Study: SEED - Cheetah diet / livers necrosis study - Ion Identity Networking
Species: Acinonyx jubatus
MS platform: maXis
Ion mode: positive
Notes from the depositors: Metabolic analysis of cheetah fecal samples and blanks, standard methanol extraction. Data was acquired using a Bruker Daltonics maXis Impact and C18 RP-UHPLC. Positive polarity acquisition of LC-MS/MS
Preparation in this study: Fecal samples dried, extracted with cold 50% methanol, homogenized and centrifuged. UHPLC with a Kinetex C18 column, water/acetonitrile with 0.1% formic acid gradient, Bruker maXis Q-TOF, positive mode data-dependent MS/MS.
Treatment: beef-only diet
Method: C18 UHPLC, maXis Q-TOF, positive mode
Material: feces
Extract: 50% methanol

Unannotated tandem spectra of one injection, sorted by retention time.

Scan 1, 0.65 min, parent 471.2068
> 223.070 100
> 195.076 63
> 224.073 15
> 132.066 11
> 294.143 10
> 322.138 7
> 110.072 6
> 196.078 6
> 232.142 5
> 86.061 5

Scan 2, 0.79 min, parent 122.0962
> 105.069 100
> 103.054 93
> 77.039 60
> 79.055 37
> 105.045 28
> 95.049 16
> 104.058 9
> 106.073 8

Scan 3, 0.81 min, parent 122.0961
> 105.070 100
> 103.054 69
> 77.039 56
> 79.054 42
> 95.049 24
> 105.044 23
> 106.072 9
> 104.058 9

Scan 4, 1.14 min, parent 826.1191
> 622.028 100
> 188.069 37
> 623.029 14
> 205.097 12

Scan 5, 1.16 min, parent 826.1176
> 622.028 100
> 188.069 42
> 205.097 19
> 623.033 13

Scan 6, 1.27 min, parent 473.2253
> 223.071 100
> 195.075 59
> 116.071 16
> 294.142 16
> 224.076 13
> 322.144 10
> 232.146 8
> 196.074 7
> 260.130 5
> 161.072 5

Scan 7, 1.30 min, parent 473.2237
> 223.071 100
> 195.076 53
> 224.074 12
> 116.068 11
> 213.088 9
> 294.145 7
> 122.061 5
> 322.143 5
> 166.050 4
> 225.119 4

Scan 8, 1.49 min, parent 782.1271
> 144.080 100
> 622.034 16
> 161.106 13
> 145.084 11
> 143.072 4

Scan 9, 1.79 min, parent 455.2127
> 223.071 100
> 195.076 71
> 224.074 13
> 294.146 12
> 116.069 11
> 322.134 9
> 196.078 7
> 166.049 7
> 161.071 5
> 166.084 5

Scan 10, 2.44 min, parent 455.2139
> 223.071 100
> 195.076 65
> 224.074 14
> 116.070 13
> 294.143 13
> 322.138 9
> 196.080 8

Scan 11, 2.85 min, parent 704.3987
> 472.255 100
> 373.187 94
> 444.261 90
> 571.325 41
> 345.192 31
> 473.254 25
> 445.265 25
> 374.192 16
> 572.323 16
> 490.267 14

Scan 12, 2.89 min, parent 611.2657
> 271.060 100
> 136.077 27
> 272.063 14
> 247.128 11
> 201.125 9
> 337.150 7
> 202.083 7
> 193.096 6
> 447.091 5
> 273.067 4

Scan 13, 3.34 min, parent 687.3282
> 293.097 100
> 104.053 32
> 159.057 26
> 267.115 22
> 392.161 20
> 234.112 20
> 173.090 16
> 189.070 15
> 294.098 15
> 288.133 14

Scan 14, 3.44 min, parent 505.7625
> 255.065 100
> 120.080 52
> 256.069 15
> 373.208 13
> 267.151 10
> 474.258 5
> 257.069 5
> 121.084 5
> 86.097 4

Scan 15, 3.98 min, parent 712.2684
> 712.267 100
> 550.213 54
> 551.220 14
> 534.250 12
> 568.227 10
> 552.217 7
> 201.120 6
> 173.128 5
> 274.035 4
> 255.065 4

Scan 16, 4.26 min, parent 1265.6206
> 205.070 100
> 439.358 76
> 457.369 63
> 421.345 45
> 187.060 39
> 127.039 30
> 440.359 27
> 458.372 19
> 169.050 18
> 423.359 17

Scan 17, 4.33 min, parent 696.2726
> 696.273 100
> 534.220 20
> 535.224 6
> 518.254 5
> 536.225 2
> 516.208 2
> 519.260 1
> 148.004 1
> 680.307 1
> 576.226 1

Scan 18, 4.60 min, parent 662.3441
> 462.267 100
> 463.271 29
> 480.278 21
> 337.253 18
> 126.022 9
> 464.268 9
> 208.063 7
> 481.281 7
> 338.256 5
> 319.242 4

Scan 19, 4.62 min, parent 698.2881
> 698.289 100
> 536.239 8
> 518.228 4
> 169.048 2
> 538.246 1
> 537.239 1
> 109.029 1
> 353.246 1
> 478.261 1
> 127.037 1

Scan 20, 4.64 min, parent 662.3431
> 462.266 100
> 463.269 24
> 480.277 24
> 337.253 17
> 126.022 8
> 464.271 8
> 208.062 7
> 481.281 6
> 338.256 5
> 319.244 5

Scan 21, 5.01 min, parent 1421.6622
> 169.049 100
> 331.102 69
> 109.028 28
> 439.358 25
> 457.369 23
> 271.080 19
> 421.346 14
> 211.059 11
> 332.105 10
> 170.053 10

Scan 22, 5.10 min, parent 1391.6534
> 169.049 100
> 331.102 69
> 109.028 38
> 457.367 38
> 439.358 38
> 421.346 20
> 271.082 19
> 211.059 16
> 458.368 10
> 170.051 9

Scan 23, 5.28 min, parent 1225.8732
> 373.274 100
> 355.263 59
> 817.584 29
> 374.277 28
> 818.587 16
> 356.267 15
> 799.573 9
> 391.284 8
> 800.577 5
> 819.591 4

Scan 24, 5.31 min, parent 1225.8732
> 373.274 100
> 355.263 57
> 374.277 26
> 817.583 23
> 356.267 15
> 818.587 12
> 391.285 8
> 799.574 7

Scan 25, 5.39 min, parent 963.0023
> 507.131 100
> 442.370 23
> 500.245 21
> 854.424 16
> 129.052 15
> 508.120 15
> 423.363 15
> 489.132 15
> 599.398 14
> 491.751 14

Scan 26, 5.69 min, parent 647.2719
> 299.138 100
> 647.269 44
> 300.142 24
> 441.164 14
> 301.118 11
> 443.181 11
> 255.112 10
> 327.133 9
> 205.097 7
> 286.128 7

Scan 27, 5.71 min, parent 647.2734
> 299.138 100
> 647.274 41
> 300.139 24
> 327.133 13
> 301.118 11
> 443.175 10
> 205.095 9
> 286.130 9
> 229.098 8
> 313.156 8

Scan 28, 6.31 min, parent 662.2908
> 313.155 100
> 314.159 19
> 662.287 19
> 255.114 15
> 315.133 15
> 455.180 14
> 457.196 14
> 341.146 12
> 300.146 7
> 458.197 5

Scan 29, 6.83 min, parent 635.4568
> 355.216 100
> 337.204 65
> 356.219 19
> 338.209 14
> 635.455 10
> 373.226 10
> 319.193 8
> 261.101 7
> 243.090 5
> 339.211 4

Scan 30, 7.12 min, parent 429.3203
> 429.318 100
> 115.037 25
> 311.299 12
> 309.273 7
> 335.189 6
> 116.040 6
> 312.303 6
> 324.332 5
> 85.029 5

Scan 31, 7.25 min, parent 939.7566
> 639.488 100
> 640.490 38
> 357.232 38
> 345.237 24
> 375.243 18
> 339.219 14
> 323.256 9
> 641.497 9
> 358.236 6

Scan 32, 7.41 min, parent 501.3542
> 501.355 100
> 334.250 5

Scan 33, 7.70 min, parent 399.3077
> 311.294 100
> 399.307 57
> 312.297 23

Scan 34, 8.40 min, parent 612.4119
> 612.414 100
> 283.260 18
> 531.215 12
> 284.260 5
> 325.320 5

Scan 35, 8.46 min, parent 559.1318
> 559.130 100
> 301.060 9
> 357.067 8
> 225.062 6
> 73.046 6
> 227.042 5
> 223.064 4
> 283.052 4
> 299.065 4
> 356.067 4

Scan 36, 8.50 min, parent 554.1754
> 551.633 100
> 355.070 52
> 550.627 41
> 223.062 27
> 299.059 26
> 311.294 23
> 552.634 22
> 199.133 19
> 225.042 18
> 285.008 16

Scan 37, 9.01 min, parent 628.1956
> 355.070 100
> 223.064 43
> 356.070 39
> 299.062 35
> 285.009 28
> 359.029 21
> 371.101 21
> 266.999 18
> 281.051 18
> 225.044 17

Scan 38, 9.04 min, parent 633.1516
> 633.151 100
> 357.067 16
> 355.069 11
> 223.062 7
> 356.069 6
> 299.065 6
> 301.059 5
> 225.060 5
> 358.069 5
> 373.101 4

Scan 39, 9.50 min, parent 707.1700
> 707.170 100
> 357.070 8
> 355.070 6
> 356.073 6
> 361.029 4
> 359.030 3
> 287.012 3
> 301.061 3
> 225.064 3
> 223.065 2

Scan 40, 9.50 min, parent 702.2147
> 355.070 100
> 299.062 42
> 223.063 42
> 359.029 36
> 356.073 29
> 429.088 27
> 371.099 27
> 285.010 24
> 341.019 23
> 357.069 22

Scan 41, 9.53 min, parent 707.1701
> 707.170 100
> 355.070 11
> 357.069 9
> 356.070 7
> 299.061 5
> 223.064 5
> 361.027 4
> 431.087 4
> 358.068 4
> 301.057 3

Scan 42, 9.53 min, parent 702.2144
> 355.070 100
> 359.028 49
> 223.064 40
> 356.070 39
> 299.063 32
> 285.009 31
> 371.100 22
> 429.091 21
> 341.020 19
> 225.044 19

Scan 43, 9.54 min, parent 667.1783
> 311.296 100
> 359.026 61
> 341.019 36
> 429.091 33
> 355.071 33
> 361.025 23
> 360.027 22
> 225.044 22
> 312.297 19
> 221.084 18

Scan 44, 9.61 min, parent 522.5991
> 522.600 100
> 190.904 6
> 298.347 5
> 184.888 5
> 295.115 4

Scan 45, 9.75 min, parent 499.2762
> 499.275 100
> 497.381 9
> 284.813 7
> 184.891 6
> 497.281 5

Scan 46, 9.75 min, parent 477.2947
> 253.041 100
> 309.105 64
> 365.165 33
> 254.046 18
> 147.116 8
> 310.111 8
> 251.045 7
> 363.171 6
> 461.270 6
> 474.354 5

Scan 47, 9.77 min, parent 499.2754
> 499.277 100
> 497.379 9
> 162.907 8
> 497.288 7
> 184.890 5

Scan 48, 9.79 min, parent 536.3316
> 282.279 100
> 365.165 78
> 309.104 62
> 253.041 55
> 299.305 21
> 499.278 18
> 366.171 18
> 281.295 17
> 421.230 16
> 310.107 14

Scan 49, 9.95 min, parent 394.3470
> 394.349 100
> 134.097 18
> 323.258 5
> 322.257 5
> 134.078 4

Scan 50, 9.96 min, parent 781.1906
> 781.189 100
> 355.070 14
> 357.068 14
> 356.070 13
> 299.063 10
> 301.060 6
> 223.063 6
> 431.090 6
> 373.100 5
> 372.105 5

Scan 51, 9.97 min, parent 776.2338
> 355.070 100
> 299.062 38
> 223.063 38
> 356.070 37
> 371.102 35
> 359.029 31
> 429.087 20
> 357.068 19
> 285.010 19
> 341.018 16

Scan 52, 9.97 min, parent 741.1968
> 299.062 100
> 281.052 58
> 359.028 57
> 149.044 36
> 239.095 33
> 225.043 27
> 415.036 27
> 355.070 27
> 167.056 27
> 300.063 24

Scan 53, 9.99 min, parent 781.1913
> 781.190 100
> 357.068 20
> 355.069 19
> 356.071 15
> 299.063 10
> 361.028 6
> 301.060 6
> 431.087 6
> 359.030 6
> 300.065 6

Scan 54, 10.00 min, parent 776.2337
> 355.070 100
> 356.070 35
> 223.063 33
> 299.062 32
> 359.028 31
> 371.101 31
> 285.010 23
> 281.052 18
> 357.067 17
> 429.088 17

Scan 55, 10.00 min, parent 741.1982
> 299.061 100
> 281.051 54
> 359.028 52
> 415.038 41
> 300.062 33
> 149.045 29
> 167.055 27
> 355.070 27
> 341.015 27
> 239.092 24

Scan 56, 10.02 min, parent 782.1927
> 782.192 100
> 355.069 13
> 359.032 7
> 587.547 7
> 356.075 6
> 358.060 6
> 225.058 6
> 299.060 5
> 184.073 5
> 359.061 5

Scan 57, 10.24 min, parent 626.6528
> 623.033 100
> 624.035 53
> 559.023 12
> 541.012 11
> 393.973 7
> 355.071 7
> 190.898 7
> 625.033 7
> 247.932 5
> 477.991 5

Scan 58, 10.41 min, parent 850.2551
> 355.069 100
> 371.100 39
> 356.070 37
> 299.062 31
> 429.090 30
> 359.029 29
> 223.063 22
> 285.010 19
> 341.020 17
> 357.065 17

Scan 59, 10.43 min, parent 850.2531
> 355.069 100
> 371.100 35
> 356.070 32
> 299.061 28
> 429.089 25
> 359.030 24
> 223.063 23
> 357.067 17
> 285.010 15
> 372.101 14

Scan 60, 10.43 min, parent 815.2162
> 355.070 100
> 299.061 47
> 239.095 30
> 356.070 29
> 285.009 23
> 221.085 21
> 149.045 21
> 357.068 21
> 281.052 20
> 359.029 17
